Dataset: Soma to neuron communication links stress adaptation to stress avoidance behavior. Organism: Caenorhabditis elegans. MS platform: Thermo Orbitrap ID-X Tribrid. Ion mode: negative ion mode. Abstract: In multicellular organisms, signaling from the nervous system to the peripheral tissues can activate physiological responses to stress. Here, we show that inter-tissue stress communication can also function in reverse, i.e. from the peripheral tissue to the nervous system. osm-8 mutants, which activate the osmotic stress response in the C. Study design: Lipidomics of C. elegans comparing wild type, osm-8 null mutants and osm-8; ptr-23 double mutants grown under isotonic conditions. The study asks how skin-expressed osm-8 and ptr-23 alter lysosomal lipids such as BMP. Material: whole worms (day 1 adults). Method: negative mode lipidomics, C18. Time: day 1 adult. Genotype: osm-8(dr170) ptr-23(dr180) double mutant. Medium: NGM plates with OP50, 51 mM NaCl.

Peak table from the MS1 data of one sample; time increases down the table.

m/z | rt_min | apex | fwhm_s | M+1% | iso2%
838.5149 | 7.98 | 5.8e4 | 14 | - | -
731.5099 | 7.98 | 5.4e4 | 8 | - | -
345.1188 | 7.98 | 4.8e4 | 26 | - | -
866.5372 | 7.98 | 4.8e4 | 11 | - | -
589.3592 | 7.98 | 4.7e4 | 47 | - | -
404.2368 | 7.98 | 4.5e4 | 18 | - | -
513.3065 | 7.98 | 4.5e4 | 46 | - | -
545.3328 | 7.98 | 4.4e4 | 38 | - | -
520.2843 | 7.98 | 4.4e4 | 41 | - | -
497.3844 | 7.98 | 4.3e4 | 15 | - | -
323.1862 | 7.98 | 4.3e4 | 15 | - | -
549.2916 | 8.01 | 7.8e4 | 231 | - | -
535.3122 | 8.01 | 6.7e4 | 412 | - | -
467.3739 | 8.01 | 6.5e4 | 300 | - | -
557.2965 | 8.01 | 5.6e4 | 20 | - | -
511.4001 | 8.01 | 4.6e4 | 17 | - | -
294.1790 | 8.01 | 4.4e4 | 12 | - | -
339.2172 | 8.01 | 4.4e4 | 15 | - | -
485.3117 | 8.01 | 4.2e4 | 21 | - | -
848.5438 | 8.03 | 1.3e5 | 14 | 48 | -
503.2859 | 8.03 | 1.2e5 | 23 | - | -
501.3067 | 8.03 | 8.4e4 | 61 | - | -
696.4601 | 8.03 | 8.3e4 | 12 | - | -
383.2436 | 8.03 | 7.5e4 | 65 | - | -
589.3229 | 8.03 | 6.4e4 | 88 | - | -
499.2910 | 8.03 | 6.0e4 | 140 | - | -
405.2490 | 8.03 | 5.7e4 | 105 | - | -
281.1030 | 8.03 | 5.5e4 | 114 | - | -
253.1808 | 8.03 | 5.2e4 | 96 | - | -
499.3272 | 8.03 | 5.1e4 | 70 | - | -
589.2864 | 8.03 | 5.0e4 | 122 | - | -
362.1899 | 8.03 | 4.9e4 | 33 | - | -
270.2519 | 8.03 | 4.6e4 | 73 | - | -
431.2646 | 8.06 | 7.2e4 | 137 | - | -
575.3435 | 8.06 | 6.4e4 | 46 | - | -
257.2120 | 8.06 | 6.4e4 | 119 | - | -
416.2368 | 8.06 | 5.8e4 | 196 | - | -
427.3426 | 8.06 | 4.9e4 | 41 | - | -
453.3582 | 8.06 | 4.9e4 | 82 | - | -
273.9786 | 8.06 | 4.7e4 | 17 | - | -
